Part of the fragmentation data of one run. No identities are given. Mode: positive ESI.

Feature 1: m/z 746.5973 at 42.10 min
183.9825|1.00
605.5657|0.22
728.5275|0.08
383.2375|0.08
729.5459|0.07
364.3070|0.07
547.4202|0.05

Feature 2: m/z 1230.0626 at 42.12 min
575.0654|1.00
1212.3682|0.86
675.1869|0.77
547.0771|0.41
1143.4625|0.36
646.9928|0.33
1142.6622|0.32
935.4103|0.32
1193.4686|0.31
1171.6987|0.30

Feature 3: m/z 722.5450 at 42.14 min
722.5432|1.00
184.0706|0.22
185.0742|0.03
560.4933|0.02
203.0498|0.01
186.0747|0.01
124.9979|0.01
504.1660|0.01

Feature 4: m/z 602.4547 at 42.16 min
299.2173|1.00
327.2484|0.99
111.0425|0.32
129.0529|0.20
101.0585|0.11
169.0834|0.04

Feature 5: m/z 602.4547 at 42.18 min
585.4034|1.00
327.2469|0.37
299.1593|0.33
584.5135|0.15

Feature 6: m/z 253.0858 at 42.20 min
168.9816|1.00
108.9251|0.58
229.9202|0.51
116.9664|0.48
195.0332|0.33
132.9612|0.21
193.0006|0.17
239.9157|0.16
150.9536|0.15
126.9354|0.12

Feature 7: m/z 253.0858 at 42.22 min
195.0047|1.00
235.2305|0.78
210.9808|0.72
193.1023|0.31
217.2102|0.14
207.2138|0.09
123.1294|0.06
236.2476|0.05
151.0892|0.04
174.9841|0.04

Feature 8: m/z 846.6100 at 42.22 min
184.0707|1.00
164.9183|0.37
264.2646|0.36
265.2682|0.30
663.4865|0.14
266.2715|0.11
661.6017|0.08
352.0626|0.08
653.5986|0.08
207.9971|0.07

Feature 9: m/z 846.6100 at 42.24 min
661.6936|1.00
828.6749|0.31
787.6222|0.22
846.5974|0.09
506.3481|0.09
508.3626|0.08
510.4865|0.08
504.7775|0.06
492.3866|0.06
507.4019|0.06

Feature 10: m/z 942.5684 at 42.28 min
857.5579|1.00
924.6404|0.74
855.4325|0.57
822.6250|0.43
882.7654|0.31
925.6230|0.27
883.9036|0.27
854.5002|0.21
709.7662|0.17
879.8254|0.17

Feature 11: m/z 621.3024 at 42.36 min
565.2557|1.00
509.1996|0.44
335.1633|0.22
433.2162|0.17
271.1677|0.14
241.1764|0.09
279.1284|0.06
453.0892|0.04

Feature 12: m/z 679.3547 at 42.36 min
184.0704|1.00
185.0744|0.23
133.0839|0.12
292.2318|0.07
337.0219|0.06
657.3654|0.05
236.7742|0.05
280.9091|0.05
203.9953|0.04

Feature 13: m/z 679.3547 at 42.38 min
662.4713|1.00
661.5475|0.66
183.9832|0.44
643.5032|0.22
623.2618|0.16
619.1700|0.14
673.5161|0.12
427.2215|0.12
594.3880|0.12
627.8627|0.12

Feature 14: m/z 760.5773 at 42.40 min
619.5648|1.00
183.9737|0.59
742.6163|0.23
601.5371|0.08
575.6016|0.04

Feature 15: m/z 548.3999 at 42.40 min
376.3887|1.00
394.3987|0.49
548.3982|0.25
530.3892|0.24
474.3638|0.15
155.0083|0.07

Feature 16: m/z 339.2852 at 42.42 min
339.2846|1.00
95.0843|0.56
97.0999|0.42
121.0994|0.40
135.1149|0.37
109.0997|0.37
149.1302|0.21
93.0686|0.17
107.0841|0.17
123.1151|0.16

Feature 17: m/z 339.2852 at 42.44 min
265.1780|1.00
321.3231|0.68
247.2236|0.61
322.3410|0.45
267.2439|0.37
304.3235|0.30
135.1396|0.30
261.2025|0.27
303.2742|0.18
235.0594|0.16

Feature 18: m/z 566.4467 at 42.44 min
104.1057|1.00
566.4462|0.44
184.0705|0.17

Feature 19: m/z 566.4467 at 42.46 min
566.4543|1.00
549.4435|0.67
548.3997|0.52
505.4379|0.35
372.1082|0.23
510.2863|0.21
506.3047|0.20
371.1282|0.16
522.7554|0.15
340.9505|0.12

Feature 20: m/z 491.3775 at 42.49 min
473.4445|1.00
433.2016|0.36
449.1483|0.35
447.3866|0.33
474.2799|0.31
455.2802|0.26
431.2930|0.20
257.2515|0.19
482.0840|0.18
417.1972|0.17

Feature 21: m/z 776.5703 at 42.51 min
184.0177|1.00
758.6213|0.14
591.5244|0.04
733.6508|0.04

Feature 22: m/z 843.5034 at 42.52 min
339.2845|1.00
407.2500|0.82
505.2250|0.81
385.2682|0.70
120.9645|0.58
459.2418|0.45
195.0000|0.11
184.0708|0.09
361.2665|0.09
487.2148|0.04

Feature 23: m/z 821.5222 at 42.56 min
803.5381|1.00
765.5138|0.86
339.3702|0.66
734.6472|0.62
723.7019|0.53
385.2700|0.47
483.2735|0.42
603.5297|0.39
804.4722|0.30
547.3618|0.29

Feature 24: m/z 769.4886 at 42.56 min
311.2537|1.00
339.2842|0.93
120.9644|0.78
184.0705|0.41
313.2687|0.20
337.2690|0.17
194.9997|0.15
431.2105|0.14
459.2423|0.11
121.0995|0.09

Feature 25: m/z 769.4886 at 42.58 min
459.2493|1.00
431.1529|0.85
457.2782|0.19
433.1917|0.18
710.5962|0.15
751.5397|0.12
339.3229|0.05

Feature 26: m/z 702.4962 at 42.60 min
183.9868|1.00
484.2688|0.32
364.3235|0.12
524.3062|0.09
684.6970|0.08
685.5832|0.07
306.0723|0.05

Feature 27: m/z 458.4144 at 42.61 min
174.1463|1.00
458.4139|0.89
325.3058|0.53
156.1360|0.14
440.4040|0.06

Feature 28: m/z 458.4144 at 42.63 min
325.3123|1.00
174.1282|0.50
440.4360|0.14
156.1155|0.06

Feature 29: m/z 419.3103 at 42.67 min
275.0457|1.00
293.1115|0.29
127.1421|0.26
148.9280|0.26
401.2824|0.09

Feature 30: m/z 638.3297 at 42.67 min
582.2366|1.00
526.1754|0.34
581.2338|0.14
525.1709|0.08
394.0829|0.07
393.0823|0.07
117.0898|0.05
337.0194|0.04

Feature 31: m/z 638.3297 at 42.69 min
582.2446|1.00
621.5517|0.58
581.2745|0.17
620.4017|0.11

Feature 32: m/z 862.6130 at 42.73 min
775.5637|1.00
844.6964|0.37
655.8381|0.13
826.7390|0.13
537.4605|0.09
802.1792|0.08
854.1306|0.07
764.5759|0.07
684.3572|0.07
777.6641|0.06

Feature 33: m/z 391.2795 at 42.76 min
279.1014|1.00
148.9821|0.74
113.0789|0.23
261.0721|0.20
166.9901|0.19
373.2535|0.08
71.0551|0.07

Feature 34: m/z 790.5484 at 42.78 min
605.6495|1.00
773.7029|0.28
463.3015|0.26
435.1817|0.20
649.6371|0.19
437.3195|0.16
772.5763|0.16
461.1960|0.15
731.5701|0.12
184.0013|0.07

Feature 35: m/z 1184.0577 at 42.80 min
1166.9443|1.00
1153.4429|0.84
1099.5709|0.39
588.8961|0.37
988.4484|0.35
781.4810|0.33
603.1033|0.31
702.6638|0.31
857.3645|0.27
899.5717|0.26

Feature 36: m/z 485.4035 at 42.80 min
485.4029|1.00
138.1258|0.51
385.3155|0.20
388.3153|0.18
403.3262|0.17
140.1049|0.13
467.3922|0.09
100.1108|0.05
196.1666|0.05
320.2538|0.04

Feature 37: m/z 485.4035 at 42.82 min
467.5232|1.00
403.4053|0.63
385.3597|0.56
386.3667|0.55
388.3433|0.54
320.3238|0.22
358.3715|0.20
138.1272|0.19
468.3117|0.16
427.1677|0.13

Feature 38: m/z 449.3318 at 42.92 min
431.4623|1.00
393.1161|0.61
389.1734|0.32
329.2421|0.20
361.2128|0.19
243.1504|0.18
432.3378|0.17
369.3058|0.16
413.3510|0.11
403.3622|0.11

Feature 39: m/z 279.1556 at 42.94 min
205.0118|1.00
261.1700|0.57
149.0225|0.25
167.1632|0.11
223.1396|0.11
243.2847|0.10
218.9873|0.06
153.1833|0.06
233.1740|0.06
181.0995|0.05

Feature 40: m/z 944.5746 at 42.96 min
588.2429|1.00
926.2329|0.65
857.4878|0.37
464.9476|0.37
859.3154|0.35
885.4595|0.31
660.4924|0.30
782.7708|0.28
705.3772|0.27
913.3425|0.25

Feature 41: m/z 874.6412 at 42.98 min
689.6979|1.00
787.4470|0.25
856.4801|0.18
754.5348|0.11
857.6127|0.07
788.1256|0.07
815.5443|0.06
618.5508|0.05
816.5728|0.05

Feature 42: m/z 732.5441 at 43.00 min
183.9884|1.00
714.6980|0.12
547.5276|0.09
713.8602|0.07
669.6559|0.05
715.5811|0.05
673.5680|0.05
591.5389|0.05

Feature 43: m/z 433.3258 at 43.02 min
98.9829|1.00
149.0212|0.57
210.9466|0.15
208.9493|0.11

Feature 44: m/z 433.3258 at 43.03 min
289.1028|1.00
275.0777|0.85
141.1555|0.59
127.0718|0.57
320.8878|0.56
322.8481|0.43
307.2551|0.29
293.2118|0.21
85.0878|0.18
99.0595|0.11

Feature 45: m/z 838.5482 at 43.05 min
779.6909|1.00
653.5981|0.62
820.6790|0.39
620.5575|0.38
751.6989|0.37
735.5660|0.30
810.9679|0.27
821.4081|0.23
184.0187|0.21
802.8856|0.19

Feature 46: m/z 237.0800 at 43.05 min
116.9665|1.00
195.0332|0.80
134.9768|0.10

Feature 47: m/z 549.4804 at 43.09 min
95.0843|1.00
109.0997|0.52
121.0995|0.43
378.3959|0.42
97.0999|0.38
135.1149|0.36
123.1151|0.29
96.0877|0.20
93.0686|0.17
107.0841|0.17

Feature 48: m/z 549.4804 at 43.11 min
532.4193|1.00
533.2892|0.29
237.2301|0.13
238.1271|0.12
507.3371|0.12
490.2397|0.09
541.6407|0.08
494.3488|0.06
396.4570|0.05
239.2516|0.05

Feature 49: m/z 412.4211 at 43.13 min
395.3362|1.00
394.2293|0.75
356.3411|0.48
301.2179|0.32
354.1104|0.27
352.1253|0.27
128.0207|0.26
370.2189|0.25
377.3466|0.17
243.2195|0.15

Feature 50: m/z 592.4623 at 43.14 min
104.1057|1.00
592.4609|0.43
184.0706|0.17

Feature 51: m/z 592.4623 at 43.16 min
574.5142|1.00
531.3718|0.62
575.5099|0.61
583.7135|0.45
533.4155|0.37
515.3618|0.21
534.4999|0.20
532.3903|0.20
184.1008|0.17
573.6076|0.17

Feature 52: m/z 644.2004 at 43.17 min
595.1879|1.00
373.1373|0.26
357.0979|0.26
371.1472|0.25
627.5894|0.24
609.2455|0.19
447.1353|0.13
372.0572|0.11
559.2117|0.11
579.2303|0.11

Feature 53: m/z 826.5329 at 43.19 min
641.6722|1.00
767.6920|0.94
739.7201|0.88
808.5977|0.57
809.5068|0.48
766.6255|0.47
768.4659|0.46
728.6432|0.40
606.4855|0.39
508.5165|0.34

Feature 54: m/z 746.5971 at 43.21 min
184.0046|1.00
605.5829|0.20
364.3473|0.12
728.6682|0.10
729.6783|0.07
383.3259|0.05
547.4587|0.05
561.5853|0.04

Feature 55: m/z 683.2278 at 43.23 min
665.4772|1.00
623.4710|0.70
664.6852|0.53
563.6509|0.52
624.8476|0.50
585.4116|0.50
666.4536|0.43
597.6627|0.38
520.5101|0.34
646.7739|0.32

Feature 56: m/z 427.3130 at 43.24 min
427.3123|1.00
111.0426|0.73
129.0528|0.50
101.0585|0.36
143.0446|0.10
307.2573|0.06
147.0630|0.06
269.2070|0.06

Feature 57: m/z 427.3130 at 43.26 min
269.1153|1.00
287.1725|0.28
128.9668|0.15
409.2787|0.08
307.2957|0.07
410.3071|0.06

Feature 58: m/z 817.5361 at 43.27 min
184.0705|1.00
599.3695|0.20
195.0004|0.11
219.1708|0.10
185.0757|0.09
247.0154|0.06
625.0364|0.06
240.2469|0.06
375.7985|0.06
392.4329|0.06

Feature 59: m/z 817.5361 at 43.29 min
799.5637|1.00
632.6719|0.86
599.6035|0.78
757.6249|0.62
758.5347|0.55
645.5981|0.49
785.8860|0.43
184.1070|0.30
710.6989|0.30
759.5104|0.28

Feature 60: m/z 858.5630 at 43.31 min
184.0203|1.00
840.5728|0.70
771.5970|0.60
673.6278|0.50
798.4424|0.44
841.6260|0.39
799.7847|0.38
773.1510|0.36
791.7566|0.27
808.6582|0.21

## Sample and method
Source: Homo sapiens
MS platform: LTQ Orbitrap Velos
Extract: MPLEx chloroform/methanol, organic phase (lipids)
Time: 12 h
Method: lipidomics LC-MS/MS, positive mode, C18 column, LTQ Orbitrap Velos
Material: cultured lung cells, lipid extract
Treatment: pandemic H1N1 influenza virus (Cal04)
Strain: Calu-3
Dataset: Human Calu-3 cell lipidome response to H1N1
